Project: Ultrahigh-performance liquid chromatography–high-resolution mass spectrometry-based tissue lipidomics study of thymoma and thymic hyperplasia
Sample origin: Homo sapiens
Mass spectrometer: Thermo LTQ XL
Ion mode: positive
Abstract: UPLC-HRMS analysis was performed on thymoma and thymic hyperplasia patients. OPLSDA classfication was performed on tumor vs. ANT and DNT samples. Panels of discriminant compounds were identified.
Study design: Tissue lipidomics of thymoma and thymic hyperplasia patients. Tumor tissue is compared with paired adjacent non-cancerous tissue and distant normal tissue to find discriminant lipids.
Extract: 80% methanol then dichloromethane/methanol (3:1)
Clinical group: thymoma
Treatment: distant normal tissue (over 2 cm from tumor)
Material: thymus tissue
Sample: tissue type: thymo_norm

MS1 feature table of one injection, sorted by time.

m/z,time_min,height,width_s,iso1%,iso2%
152.070,14.48,3.5e3,12,-,-
802.652,14.48,3.1e3,12,-,-
198.654,14.49,6.1e3,15,-,-
531.349,14.49,5.4e3,42,-,-
425.361,14.49,4.1e3,41,-,-
432.236,14.49,3.7e3,30,-,-
781.636,14.49,3.7e3,30,-,-
188.128,14.49,3.6e3,9,-,-
759.221,14.49,3.3e3,7,-,-
838.675,14.49,3.3e3,7,-,-
698.253,14.51,5.1e4,10,50,29
972.783,14.51,3.7e4,17,57,-
622.612,14.51,3.1e4,7,35,-
960.747,14.51,3.0e4,19,51,-
544.455,14.51,1.9e4,25,-,-
934.731,14.51,1.8e4,17,-,-
752.637,14.51,1.4e4,19,42,-
632.606,14.51,8.4e3,26,-,-
870.715,14.51,5.5e3,7,72,-
860.695,14.51,5.0e3,18,-,-
995.754,14.51,3.9e3,38,-,-
111.055,14.51,3.8e3,7,-,-
988.779,14.53,5.1e4,15,-,-
806.684,14.53,2.3e4,12,57,17
780.669,14.53,2.1e4,9,38,-
778.653,14.53,1.9e4,13,50,-
994.825,14.53,1.1e4,7,58,-
1020.767,14.53,1.0e4,25,-,-
967.797,14.53,9.3e3,21,-,-
901.729,14.53,9.3e3,20,-,-
658.621,14.53,7.4e3,14,-,-
1022.782,14.53,6.9e3,30,-,-
194.117,14.53,5.7e3,38,-,-
416.372,14.53,5.1e3,41,-,-
933.714,14.53,5.0e3,14,-,-
112.075,14.53,4.0e3,18,-,-
1013.781,14.53,4.0e3,24,-,-
1007.791,14.53,3.7e3,22,-,-
331.339,14.53,3.6e3,23,-,-
495.568,14.53,3.6e3,26,-,-
1074.815,14.53,3.2e3,9,-,-
979.760,14.53,3.1e3,11,-,-
936.781,14.53,3.1e3,11,-,-
800.614,14.54,2.0e4,8,51,12
1004.772,14.54,5.2e3,59,-,-
686.554,14.54,3.8e3,11,-,-
808.703,14.54,3.7e3,7,-,-
180.101,14.54,3.2e3,8,-,-
956.789,14.56,4.2e4,12,69,-
928.758,14.56,4.2e4,17,56,-
810.680,14.56,3.5e4,8,48,10
708.611,14.56,2.2e4,7,52,-
172.096,14.56,5.3e3,48,-,-
112.050,14.56,5.0e3,40,-,-
931.695,14.56,4.1e3,17,-,-
949.706,14.56,3.9e3,16,-,-
218.211,14.56,3.1e3,15,-,-
954.773,14.58,4.4e4,17,-,-
989.782,14.58,2.8e4,15,-,-
680.580,14.58,1.8e4,7,50,-
661.641,14.58,1.1e4,28,-,-
1048.799,14.58,9.4e3,27,-,-
1047.787,14.58,5.8e3,28,-,-
980.771,14.58,5.8e3,48,68,-
997.788,14.58,3.9e3,23,-,-
659.625,14.58,3.8e3,16,-,-
566.549,14.58,3.1e3,16,-,-
774.599,14.60,4.1e4,7,49,-
100.111,14.60,1.0e4,24,-,-
734.627,14.60,6.3e3,7,-,-
735.630,14.60,5.1e3,6,-,-
900.725,14.61,1.4e4,21,-,-
970.767,14.61,1.1e4,29,68,-
706.595,14.61,6.1e3,11,-,-
824.612,14.61,3.9e3,6,-,-
996.785,14.61,3.7e3,16,-,-
176.107,14.61,3.6e3,17,-,-
275.277,14.61,3.1e3,36,-,-
804.668,14.63,9.6e3,18,63,-
832.699,14.63,9.5e3,13,-,-
998.799,14.63,9.2e3,33,60,-
1046.782,14.63,8.7e3,16,-,-
1021.770,14.63,6.9e3,28,-,-
1122.784,14.63,6.2e3,6,-,-
806.645,14.63,5.7e3,14,-,-
884.732,14.63,5.3e3,15,-,-
978.756,14.63,5.2e3,48,-,-
1003.759,14.63,3.4e3,6,-,-
240.180,14.63,3.4e3,7,-,-
924.784,14.65,1.3e4,20,44,-
1049.802,14.65,7.7e3,24,-,-
1018.751,14.65,7.3e3,24,-,-
593.596,14.65,7.1e3,11,-,-
1006.788,14.65,6.5e3,33,-,-
133.105,14.65,6.3e3,41,-,-
863.713,14.65,4.3e3,24,-,-
908.753,14.65,4.2e3,15,-,-
953.818,14.65,4.0e3,12,-,-
118.122,14.65,3.8e3,9,-,-
180.080,14.65,3.7e3,8,-,-
1060.760,14.65,3.6e3,10,-,-
129.102,14.65,3.2e3,12,-,-
926.742,14.66,4.0e4,17,68,-
522.595,14.66,2.4e4,27,35,-
740.637,14.66,1.2e4,16,56,-
638.653,14.66,8.9e3,6,30,-
710.516,14.66,6.2e3,41,-,-
896.752,14.66,6.2e3,23,-,-
771.608,14.66,5.7e3,11,55,-
1023.785,14.66,4.2e3,27,-,-
1072.797,14.66,4.1e3,12,-,-
968.809,14.66,3.9e3,26,-,-
963.800,14.66,3.8e3,13,-,-
941.782,14.66,3.7e3,16,-,-
943.737,14.66,3.7e3,20,-,-
131.117,14.66,3.4e3,11,-,-
708.510,14.68,6.1e4,38,-,-
955.776,14.68,2.9e4,16,-,-
111.091,14.68,1.3e4,39,-,-
572.486,14.68,1.2e4,26,42,-
268.300,14.68,6.9e3,9,-,-
549.570,14.68,5.4e3,10,-,-
146.081,14.68,4.5e3,11,-,-
1008.804,14.68,3.4e3,19,-,-
982.807,14.68,3.3e3,9,-,-
532.543,14.70,2.8e4,10,23,-
923.771,14.70,1.4e4,18,-,-
609.627,14.70,1.2e4,8,32,-
718.595,14.70,7.5e3,33,35,-
632.609,14.70,5.9e3,8,-,-
1013.781,14.70,5.0e3,14,-,-
634.622,14.70,4.9e3,22,-,-
884.250,14.70,4.6e3,4,-,-
1031.791,14.70,4.4e3,25,-,-
891.744,14.70,4.2e3,11,-,-
130.122,14.70,3.6e3,16,-,-
916.721,14.70,3.3e3,34,-,-
1050.811,14.70,3.3e3,19,-,-
827.698,14.71,4.1e4,12,38,11
660.638,14.71,2.8e4,27,-,-
860.269,14.71,2.0e4,6,-,-
861.271,14.71,1.8e4,6,66,29
830.684,14.71,5.5e3,32,-,-
1019.755,14.71,4.8e3,56,-,-
540.533,14.71,4.6e3,38,-,-
992.805,14.73,1.3e4,25,-,-
978.831,14.73,8.9e3,12,56,-
852.727,14.73,8.8e3,16,84,-
151.061,14.73,7.8e3,9,-,-
673.537,14.73,7.8e3,24,-,-
640.622,14.73,5.7e3,26,-,-
518.455,14.73,4.2e3,33,-,-
984.745,14.73,4.0e3,11,-,-
1040.809,14.73,3.8e3,27,-,-
826.712,14.73,3.7e3,24,-,-
152.070,14.73,3.2e3,9,-,-
894.736,14.75,1.6e4,16,57,-
951.802,14.75,1.4e4,16,45,-
1044.764,14.75,1.1e4,12,45,-
916.757,14.75,1.1e4,13,67,-
801.649,14.75,1.0e4,7,-,-
862.710,14.75,7.7e3,16,-,-
1012.777,14.75,7.4e3,6,-,-
882.736,14.75,5.7e3,21,85,-
801.611,14.75,5.6e3,6,-,-
942.736,14.75,5.4e3,27,-,-
1073.800,14.75,5.1e3,9,-,-
797.624,14.75,5.1e3,13,-,-
868.721,14.75,4.8e3,17,70,-
370.294,14.75,3.9e3,16,-,-
1002.756,14.75,3.6e3,31,-,-
914.741,14.75,3.4e3,31,-,-
300.201,14.75,3.2e3,17,-,-
936.747,14.76,3.9e4,15,60,-
846.619,14.76,3.2e4,13,53,-
922.767,14.76,2.9e4,17,-,-
823.664,14.76,1.7e4,8,50,-
871.645,14.76,1.5e4,7,56,-
833.706,14.76,1.4e4,8,69,-
960.727,14.76,1.1e4,8,54,-
888.725,14.76,9.0e3,15,77,-
238.094,14.76,8.6e3,43,-,-
967.717,14.76,6.9e3,16,-,-
878.696,14.76,6.5e3,6,64,-
824.694,14.76,6.2e3,25,79,-
205.074,14.76,5.6e3,24,-,-
880.721,14.76,3.9e3,29,-,-
642.565,14.76,3.5e3,6,-,-
983.691,14.76,3.3e3,6,-,-
244.190,14.76,3.2e3,20,-,-
550.626,14.78,1.7e4,34,-,-
608.595,14.78,9.9e3,8,62,-
1030.789,14.78,4.5e3,38,-,-
854.706,14.78,3.9e3,12,-,-
200.423,14.78,3.8e3,4,-,-
698.590,14.78,3.8e3,13,-,-
674.541,14.78,3.5e3,34,-,-
949.787,14.80,6.7e4,15,-,-
962.763,14.80,6.4e4,19,54,-
878.742,14.80,2.6e4,17,50,-
846.715,14.80,1.0e4,15,60,-
822.717,14.80,4.4e3,9,-,-
881.762,14.80,4.1e3,13,-,-
102.307,14.80,3.7e3,5,-,-
850.710,14.81,2.4e4,11,42,-
925.707,14.81,1.1e4,11,54,-
967.698,14.81,6.8e3,6,-,-
953.760,14.81,5.6e3,9,-,-
724.607,14.81,4.9e3,16,63,-
429.252,14.81,4.9e3,14,-,-
679.669,14.81,4.7e3,5,-,-
639.574,14.81,3.8e3,7,-,-
634.611,14.83,2.9e4,8,44,-
619.525,14.83,2.7e4,8,34,-
681.482,14.83,1.7e4,41,33,-
818.683,14.83,1.3e4,18,-,-
196.771,14.83,1.1e4,18,-,-
951.721,14.83,1.0e4,16,61,-
635.499,14.83,4.9e3,6,-,-
910.716,14.83,4.9e3,19,-,-
722.627,14.83,4.2e3,6,-,-
105.198,14.83,4.1e3,7,-,-
641.626,14.83,3.6e3,12,-,-
105.422,14.83,3.5e3,7,-,-
642.602,14.84,6.6e4,7,34,8
656.580,14.84,2.4e4,26,-,-
1014.794,14.84,1.8e4,16,61,-
667.506,14.84,1.1e4,7,35,-
666.601,14.84,9.0e3,13,67,-
620.632,14.84,6.3e3,6,-,-
551.630,14.84,6.0e3,31,-,-
996.784,14.84,5.3e3,11,-,-
736.540,14.84,4.8e3,36,-,-
986.762,14.86,1.5e4,29,81,-
881.681,14.86,1.2e4,9,62,-
952.755,14.86,1.1e4,10,-,-
100.530,14.86,9.0e3,8,-,-
961.751,14.86,7.6e3,9,-,-
636.627,14.86,7.2e3,6,53,-
908.732,14.86,6.9e3,13,-,-
831.690,14.86,5.4e3,17,-,-
941.701,14.86,4.9e3,16,-,-
610.538,14.86,4.8e3,48,-,-
968.720,14.86,4.4e3,18,-,-
957.677,14.86,3.8e3,13,-,-
739.625,14.86,3.7e3,14,-,-
897.657,14.86,3.5e3,10,-,-
636.555,14.86,3.3e3,28,-,-
640.586,14.88,4.0e4,8,36,-
114.065,14.88,1.3e4,32,-,-
568.564,14.88,1.1e4,48,-,-
934.794,14.88,1.1e4,16,-,-
923.671,14.88,9.6e3,13,70,-
600.518,14.88,7.0e3,35,-,-
1001.818,14.88,6.9e3,28,-,-
685.615,14.88,6.9e3,25,-,-
854.695,14.88,5.4e3,7,-,-
791.560,14.88,4.0e3,17,-,-
936.773,14.88,4.0e3,5,78,-
1076.833,14.88,3.5e3,5,-,-
875.712,14.88,3.4e3,5,-,-
680.479,14.89,4.8e4,37,-,-
709.513,14.89,2.7e4,38,-,-
668.617,14.89,1.1e4,7,37,-
663.451,14.89,7.0e3,20,-,-
490.424,14.89,5.1e3,19,-,-
125.070,14.89,4.3e3,46,-,-
764.574,14.89,4.1e3,14,-,-
338.341,14.89,3.2e3,14,-,-
907.697,14.91,3.1e4,10,38,29
100.418,14.91,1.1e4,7,-,-
162.148,14.91,3.2e3,31,-,-
632.632,14.93,3.6e4,6,37,-
1136.799,14.93,3.6e4,7,65,21
103.421,14.93,3.4e4,12,-,-
100.306,14.93,2.4e4,10,-,-
677.690,14.93,7.2e3,5,-,-
798.679,14.94,2.4e4,6,43,-
1016.808,14.94,2.2e4,16,-,-
1153.825,14.94,1.1e4,8,58,-
432.236,14.94,4.5e3,29,-,-
979.776,14.94,4.4e3,10,-,-
951.691,14.94,4.3e3,9,-,-
294.982,14.94,4.0e3,11,-,-
566.548,14.94,4.0e3,31,-,-
103.197,14.96,6.4e4,9,22,-
106.312,14.96,5.3e4,8,-,-
103.309,14.96,3.8e4,9,-,-
106.423,14.96,3.1e4,8,-,-
651.674,14.96,2.1e4,7,46,-
985.821,14.96,8.2e3,9,45,-
790.557,14.96,7.1e3,18,-,-
930.803,14.96,5.1e3,5,-,-
930.820,14.96,4.1e3,9,-,-
236.113,14.96,3.7e3,13,-,-
111.055,14.96,3.7e3,9,-,-
203.052,14.96,3.4e3,16,-,-
657.583,14.98,1.0e4,25,-,-
106.535,14.98,7.9e3,6,-,-
991.827,14.98,6.2e3,14,-,-
931.753,14.98,5.8e3,10,-,-
971.803,14.98,4.9e3,5,-,-
687.554,14.98,3.9e3,40,-,-
943.778,14.98,3.8e3,22,-,-
933.713,14.99,5.6e4,10,51,21
949.686,14.99,2.6e4,12,70,-
1018.859,14.99,6.3e3,12,63,-
830.702,14.99,6.1e3,8,-,-
992.844,14.99,5.4e3,15,74,-
158.964,14.99,4.7e3,14,-,-
280.096,14.99,3.6e3,12,-,-
118.122,14.99,3.6e3,23,-,-
803.698,15.01,1.8e4,6,52,-
964.810,15.01,6.5e3,20,75,-
872.732,15.01,5.5e3,23,-,-
744.668,15.01,5.0e3,6,-,-
928.813,15.01,4.6e3,8,-,-
970.803,15.01,4.3e3,7,-,-
178.037,15.01,3.3e3,12,-,-
858.715,15.03,1.1e4,16,57,-
716.637,15.03,1.1e4,7,40,-
776.268,15.03,8.2e3,7,-,-
1000.814,15.03,7.0e3,26,-,-
198.651,15.03,6.4e3,19,-,-
844.677,15.03,5.1e3,11,55,-
942.770,15.03,5.1e3,41,-,-
833.703,15.03,4.5e3,21,-,-
934.767,15.03,4.4e3,9,-,-
800.305,15.03,4.3e3,18,-,-
132.065,15.03,3.7e3,25,-,-
940.794,15.04,4.2e4,15,61,-
978.774,15.04,3.9e3,10,-,-
693.685,15.06,3.8e4,10,38,8
974.746,15.06,3.3e4,7,47,22
429.238,15.06,5.0e3,7,-,-
917.719,15.06,5.0e3,14,-,-
624.234,15.06,4.9e3,46,-,-
569.568,15.06,4.6e3,42,-,-
198.662,15.06,3.9e3,16,-,-
914.615,15.06,3.6e3,5,-,-
790.654,15.06,3.2e3,10,-,-
816.679,15.08,3.4e4,7,-,-
598.575,15.08,2.1e4,62,-,-
827.676,15.08,8.6e3,7,92,-
853.653,15.08,7.7e3,6,-,-
816.623,15.08,6.7e3,4,-,-
121.123,15.08,5.8e3,6,-,-
702.573,15.08,5.7e3,20,-,-
837.679,15.09,6.6e4,7,46,-
885.661,15.09,4.2e4,8,40,10
667.669,15.09,3.7e4,7,51,10
203.927,15.09,9.5e3,8,-,-
644.593,15.09,6.9e3,6,-,-
953.647,15.09,6.9e3,8,-,-
204.178,15.09,5.4e3,7,-,-
978.829,15.09,4.1e3,12,-,-
708.612,15.11,3.0e4,7,34,-
682.596,15.11,2.2e4,8,52,-
634.648,15.11,2.0e4,7,51,-
775.269,15.11,1.9e4,13,22,-
736.643,15.11,1.8e4,8,50,-
604.602,15.11,1.1e4,7,-,-
891.745,15.11,8.8e3,16,-,-
630.615,15.11,8.6e3,11,-,-
198.655,15.11,8.6e3,19,-,-
670.608,15.11,7.3e3,10,-,-
754.654,15.11,4.9e3,76,-,-
180.101,15.11,4.0e3,49,-,-
629.552,15.11,3.7e3,70,-,-
280.096,15.11,3.7e3,13,-,-
884.732,15.12,3.2e4,15,58,-
914.762,15.12,7.8e3,8,-,-
945.791,15.12,7.4e3,34,-,-
864.726,15.12,6.8e3,14,55,-
482.952,15.12,6.0e3,7,69,-
794.618,15.12,5.5e3,32,-,-
893.762,15.12,4.8e3,13,-,-
718.596,15.12,4.8e3,26,-,-
1042.824,15.12,4.8e3,18,77,-
807.688,15.12,4.1e3,17,-,-
710.628,15.14,1.6e4,9,47,-
701.569,15.14,7.7e3,22,-,-
762.658,15.14,5.2e3,7,-,-
870.693,15.14,4.2e3,10,-,-
1047.785,15.14,3.2e3,5,-,-
1017.812,15.16,1.0e4,30,-,-
198.656,15.16,7.1e3,33,-,-
734.628,15.16,7.0e3,11,57,-
943.717,15.16,4.9e3,10,-,-
429.243,15.16,4.2e3,7,-,-
618.108,15.16,3.5e3,7,-,-
966.794,15.17,5.5e4,8,53,17
992.809,15.17,3.6e4,12,71,16
954.772,15.17,3.1e4,21,53,-
938.758,15.17,2.4e4,13,54,-
890.742,15.17,1.6e4,15,-,-
916.757,15.17,1.6e4,12,52,-
896.753,15.17,1.3e4,13,58,-
944.787,15.17,1.3e4,15,-,-
628.548,15.17,9.9e3,14,-,-
